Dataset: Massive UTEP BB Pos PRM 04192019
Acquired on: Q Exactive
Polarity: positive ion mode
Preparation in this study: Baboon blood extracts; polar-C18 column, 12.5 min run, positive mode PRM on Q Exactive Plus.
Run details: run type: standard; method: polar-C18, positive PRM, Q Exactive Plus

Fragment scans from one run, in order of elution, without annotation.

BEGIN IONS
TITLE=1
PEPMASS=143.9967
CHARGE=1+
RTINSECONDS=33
72.9377 6
84.9601 100
102.9705 14
103.9558 5
104.0089 4
113.9639 7
114.9655 9
116.0021 5
116.9723 13
117.9800 4
120.0237 12
120.9808 4
121.9662 31
122.0193 78
134.0123 5
END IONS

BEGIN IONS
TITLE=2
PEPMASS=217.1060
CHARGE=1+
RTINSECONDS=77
89.0601 4
111.0442 16
128.9507 8
155.0701 26
173.0807 26
176.9327 21
176.9717 30
192.9481 10
193.9472 11
194.9434 100
217.1052 48
END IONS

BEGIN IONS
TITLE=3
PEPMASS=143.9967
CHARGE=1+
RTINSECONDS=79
72.9376 4
84.9601 74
97.0079 5
102.9706 11
104.0089 6
113.9639 5
114.9655 7
116.9726 8
120.0237 16
121.9662 21
122.0193 100
END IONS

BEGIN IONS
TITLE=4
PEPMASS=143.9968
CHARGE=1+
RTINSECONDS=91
84.9601 70
102.9706 12
104.0090 6
113.9638 4
114.9654 6
116.9726 7
120.0237 17
121.9662 20
122.0193 100
END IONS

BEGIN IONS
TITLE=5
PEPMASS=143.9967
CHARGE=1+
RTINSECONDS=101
84.9601 69
97.0079 4
102.9706 11
104.0089 6
113.9639 5
114.9654 6
116.9729 6
120.0237 17
121.9663 19
122.0193 100
END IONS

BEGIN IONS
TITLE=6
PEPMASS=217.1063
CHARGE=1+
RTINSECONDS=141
111.0442 16
128.9508 8
129.0547 5
155.0701 26
173.0807 24
176.9327 21
176.9717 27
192.9483 10
193.9471 12
194.9434 100
217.1051 63
END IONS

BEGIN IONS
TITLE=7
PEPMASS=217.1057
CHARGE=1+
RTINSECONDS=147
111.0442 14
128.9507 8
155.0700 23
173.0807 25
176.9327 20
176.9717 33
192.9482 11
193.9471 11
194.9434 100
217.1050 59
END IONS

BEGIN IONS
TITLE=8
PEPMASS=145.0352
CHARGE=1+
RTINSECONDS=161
84.9601 37
102.9705 6
104.0088 5
118.0653 5
121.9662 17
122.0193 100
145.0352 6
END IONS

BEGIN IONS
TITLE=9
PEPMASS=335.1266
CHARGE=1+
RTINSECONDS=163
61.9259 3
85.1017 3
90.9771 4
91.0545 4
95.0857 8
109.1011 3
149.0229 8
293.0563 4
293.8590 4
304.8744 6
322.8882 4
335.1249 100
END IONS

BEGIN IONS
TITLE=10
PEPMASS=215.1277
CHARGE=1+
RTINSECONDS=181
172.0968 1
192.9483 1
213.1133 9
215.1288 100
END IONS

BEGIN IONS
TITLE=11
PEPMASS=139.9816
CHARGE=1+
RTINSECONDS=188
56.9655 8
74.0969 25
80.9455 22
95.0858 4
98.9559 10
115.9701 7
116.9660 100
117.9660 8
139.9819 87
END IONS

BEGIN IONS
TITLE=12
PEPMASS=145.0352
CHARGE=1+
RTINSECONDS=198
84.9601 29
102.9706 5
104.0089 6
118.0653 5
121.9663 21
122.0193 100
145.0351 9
END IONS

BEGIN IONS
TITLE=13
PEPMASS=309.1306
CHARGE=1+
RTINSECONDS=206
59.0498 1
95.0858 1
282.0750 1
309.1305 100
END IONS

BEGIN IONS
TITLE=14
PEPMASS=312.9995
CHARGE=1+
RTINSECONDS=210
84.9602 5
91.0546 100
92.0579 7
149.0233 42
174.9000 4
184.0055 4
192.9106 8
220.9049 5
248.9001 21
266.9107 8
268.0968 29
270.9176 6
286.1074 11
288.9277 14
END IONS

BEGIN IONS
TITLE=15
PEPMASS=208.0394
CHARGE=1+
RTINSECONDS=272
73.0653 7
84.9601 100
102.9705 13
124.0735 5
125.9863 33
131.0491 5
139.9820 7
143.9967 34
144.9609 7
155.9764 4
157.9926 25
165.9813 4
166.9804 4
167.0126 10
167.9769 45
183.9921 6
184.9694 10
184.9913 6
185.9875 58
190.9930 5
END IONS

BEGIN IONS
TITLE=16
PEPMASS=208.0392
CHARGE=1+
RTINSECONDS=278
73.0654 9
84.9601 100
102.9705 14
125.9863 37
131.0492 4
139.9820 7
143.9967 40
144.9610 6
157.9926 22
167.0126 11
167.9769 42
183.9924 5
184.9695 9
184.9913 6
185.9875 55
END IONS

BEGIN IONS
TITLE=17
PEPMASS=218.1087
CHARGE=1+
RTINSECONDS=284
176.9717 1
202.0773 2
203.0853 21
204.0887 3
218.1084 100
END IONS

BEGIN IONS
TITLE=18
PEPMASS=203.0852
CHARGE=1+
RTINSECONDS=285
125.0055 1
139.9823 1
186.0499 1
203.0851 100
END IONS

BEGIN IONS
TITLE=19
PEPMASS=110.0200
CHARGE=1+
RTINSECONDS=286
77.9992 35
86.0068 5
87.0044 100
88.0046 47
96.0096 5
97.0098 11
110.0202 8
END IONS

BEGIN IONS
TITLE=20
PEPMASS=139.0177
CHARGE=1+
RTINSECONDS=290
56.9655 46
74.0969 100
80.9455 8
97.0653 5
97.9917 6
98.9563 5
98.9613 5
114.0891 7
115.9701 4
116.9661 39
116.9723 26
128.9507 8
END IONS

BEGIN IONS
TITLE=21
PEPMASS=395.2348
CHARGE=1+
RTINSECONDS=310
80.9484 4
118.0864 41
151.0277 2
395.2403 100
END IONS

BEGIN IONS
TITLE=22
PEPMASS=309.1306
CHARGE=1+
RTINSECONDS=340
59.0498 1
309.1304 100
END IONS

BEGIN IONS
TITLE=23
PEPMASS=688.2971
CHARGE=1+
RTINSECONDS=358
336.1200 86
337.1233 13
375.1672 100
376.1703 16
END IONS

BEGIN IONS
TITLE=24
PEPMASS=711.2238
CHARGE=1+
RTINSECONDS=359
316.0852 8
370.0594 7
398.0904 100
399.0938 15
416.1010 10
439.1170 5
END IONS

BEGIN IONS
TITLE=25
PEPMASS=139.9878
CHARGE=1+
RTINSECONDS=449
57.9355 11
74.0969 20
98.9616 17
116.9720 100
139.9878 33
END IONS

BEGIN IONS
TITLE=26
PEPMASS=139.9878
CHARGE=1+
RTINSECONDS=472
57.9355 9
74.0969 15
98.9617 17
116.9720 100
139.9878 30
END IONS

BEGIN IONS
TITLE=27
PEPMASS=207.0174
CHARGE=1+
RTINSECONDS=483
73.0653 13
84.9601 26
115.9642 100
116.0529 7
125.9861 11
133.9746 15
143.9966 9
153.9588 5
155.9746 4
156.9904 24
165.1133 7
165.9908 17
167.0124 6
178.9905 5
184.0014 13
207.0173 13
END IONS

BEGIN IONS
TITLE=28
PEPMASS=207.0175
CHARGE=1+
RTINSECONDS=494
73.0653 14
84.9601 16
115.9642 100
116.0529 6
125.9862 6
133.9746 16
143.9967 5
153.9589 4
156.9905 24
165.1133 6
165.9908 15
184.0014 13
207.0173 13
END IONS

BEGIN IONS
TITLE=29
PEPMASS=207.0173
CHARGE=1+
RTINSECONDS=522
73.0653 12
115.9642 100
116.0529 7
133.9745 14
156.9905 25
165.1134 7
165.9908 15
184.0014 12
207.0173 11
END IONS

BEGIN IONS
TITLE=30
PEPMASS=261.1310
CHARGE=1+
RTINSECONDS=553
57.0705 1
58.0658 2
80.9483 1
82.0656 1
83.0859 1
91.0544 1
149.0231 1
179.1181 1
219.9901 1
244.0925 1
261.1307 100
END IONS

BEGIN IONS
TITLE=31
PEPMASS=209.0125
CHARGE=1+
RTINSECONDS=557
95.0859 6
115.9642 15
116.9608 7
117.9596 100
135.9700 16
153.1273 4
156.9904 4
157.9875 5
158.9859 28
167.0919 4
167.9861 17
185.9968 11
209.0128 14
END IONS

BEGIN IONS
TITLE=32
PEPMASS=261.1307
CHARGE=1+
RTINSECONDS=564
57.0706 1
58.0658 1
80.9482 1
83.0860 1
91.0544 1
95.0858 1
121.1012 1
135.1168 1
149.0235 1
179.1177 1
189.0912 1
219.9906 1
244.0928 1
245.1528 1
261.1307 100
END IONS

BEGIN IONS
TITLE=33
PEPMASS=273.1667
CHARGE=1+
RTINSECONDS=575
100.0759 1
230.1389 1
254.2473 7
255.2510 1
273.1667 100
END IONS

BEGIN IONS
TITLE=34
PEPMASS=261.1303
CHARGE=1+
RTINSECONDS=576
57.0706 1
58.0658 2
80.9483 1
110.0715 1
124.0869 1
136.0869 1
138.1024 1
179.1172 1
261.1306 100
END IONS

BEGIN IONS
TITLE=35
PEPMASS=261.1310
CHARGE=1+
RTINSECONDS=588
57.0706 1
58.0658 2
107.9671 1
112.0870 1
136.0869 1
179.1176 1
261.1305 100
END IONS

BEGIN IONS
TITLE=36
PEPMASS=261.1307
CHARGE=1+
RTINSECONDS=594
57.0706 1
58.0658 2
70.0658 1
109.0763 1
110.0713 1
111.0919 1
112.0871 1
124.0869 1
136.0867 1
138.1025 1
151.0979 1
177.1137 1
189.0904 1
218.1403 1
261.1305 100
END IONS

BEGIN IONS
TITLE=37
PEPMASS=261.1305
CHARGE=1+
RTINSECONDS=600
57.0706 1
58.0658 2
59.0611 1
85.0765 1
97.0763 1
107.9668 1
109.0762 1
110.0714 1
111.0918 1
112.0871 1
124.0869 1
136.0871 1
138.1024 1
150.1022 1
151.0980 1
175.0977 1
177.1137 1
178.1086 1
189.0906 1
203.1292 1
217.1194 1
219.1348 1
261.1306 100
END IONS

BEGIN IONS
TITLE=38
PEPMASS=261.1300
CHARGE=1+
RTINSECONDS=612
57.0706 1
58.0658 2
59.0610 1
68.0500 1
83.0608 1
95.0606 1
97.0762 1
98.0714 1
109.0762 1
110.0716 1
111.0918 1
112.0870 2
122.0712 1
124.0866 1
136.0867 1
137.0820 1
138.1022 1
150.1024 1
151.0979 1
162.1025 1
177.1135 1
179.1294 1
189.0906 1
202.1078 1
218.1402 1
219.1360 1
243.1360 1
261.1305 100
END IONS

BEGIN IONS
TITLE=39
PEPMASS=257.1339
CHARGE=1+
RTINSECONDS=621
57.0706 4
58.0658 9
71.0861 3
80.9482 3
81.0453 3
88.0760 4
89.0600 6
95.0606 3
110.0715 5
122.0715 4
133.0852 4
134.0713 4
136.0867 4
148.0871 4
149.0823 4
163.0974 3
173.0811 3
175.0976 6
176.0921 3
188.0922 3
190.1074 3
214.1085 6
215.1028 5
216.1229 5
217.1166 4
230.2467 3
239.1481 6
257.1342 100
END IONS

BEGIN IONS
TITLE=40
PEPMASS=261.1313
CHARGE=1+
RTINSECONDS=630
56.0502 1
57.0706 1
58.0658 2
59.0611 1
70.0656 1
85.0765 1
95.0606 1
97.0765 1
98.0718 1
109.0762 1
110.0716 2
111.0917 1
112.0871 2
122.0709 1
124.0870 1
136.0871 2
138.1025 1
149.0232 1
150.1020 1
151.0975 2
163.0981 1
175.0976 1
177.1131 2
202.1096 1
218.1402 1
219.1365 1
245.1517 1
261.1306 100
END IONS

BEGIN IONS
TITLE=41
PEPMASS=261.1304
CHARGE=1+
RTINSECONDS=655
57.0706 1
58.0658 3
59.0610 1
85.0763 1
97.0764 1
98.0714 1
109.0761 1
110.0715 2
111.0919 1
112.0870 2
122.0710 1
124.0870 2
136.0868 2
138.1022 2
149.0229 1
149.0821 1
150.1023 1
151.0974 2
163.0972 1
175.0974 1
177.1134 2
189.0903 1
202.1086 1
218.1401 1
219.1350 1
243.1355 1
245.1527 1
261.1305 100
END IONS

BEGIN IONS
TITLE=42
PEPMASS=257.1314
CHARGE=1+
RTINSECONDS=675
56.0502 39
57.0706 52
58.0659 100
71.0861 36
81.0452 58
88.0761 45
89.0601 50
95.0608 41
110.0716 72
120.9872 40
122.0713 50
134.0710 43
135.0661 40
136.0868 55
137.0823 38
148.0863 39
149.0817 57
173.0819 73
174.0763 38
175.0980 83
176.0928 54
188.0923 41
214.1084 77
215.1045 72
216.1271 70
217.1176 56
230.2469 41
239.1486 37
END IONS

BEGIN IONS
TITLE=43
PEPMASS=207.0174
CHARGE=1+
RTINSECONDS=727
115.9642 100
133.9746 9
156.9905 12
165.9908 17
184.0014 12
207.0174 5
END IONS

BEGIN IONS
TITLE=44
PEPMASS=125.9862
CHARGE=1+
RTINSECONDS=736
67.9355 7
84.0448 4
84.9601 100
85.9458 6
102.9484 5
102.9705 10
125.9862 8
END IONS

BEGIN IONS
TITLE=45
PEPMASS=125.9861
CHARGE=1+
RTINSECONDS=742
67.9354 7
84.9601 100
85.0514 4
85.9458 5
102.9485 6
102.9705 14
125.9862 7
END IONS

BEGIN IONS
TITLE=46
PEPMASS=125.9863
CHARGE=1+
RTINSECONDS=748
67.9354 10
84.9601 100
85.9459 6
102.9485 8
102.9705 15
118.9431 4
125.9862 6
END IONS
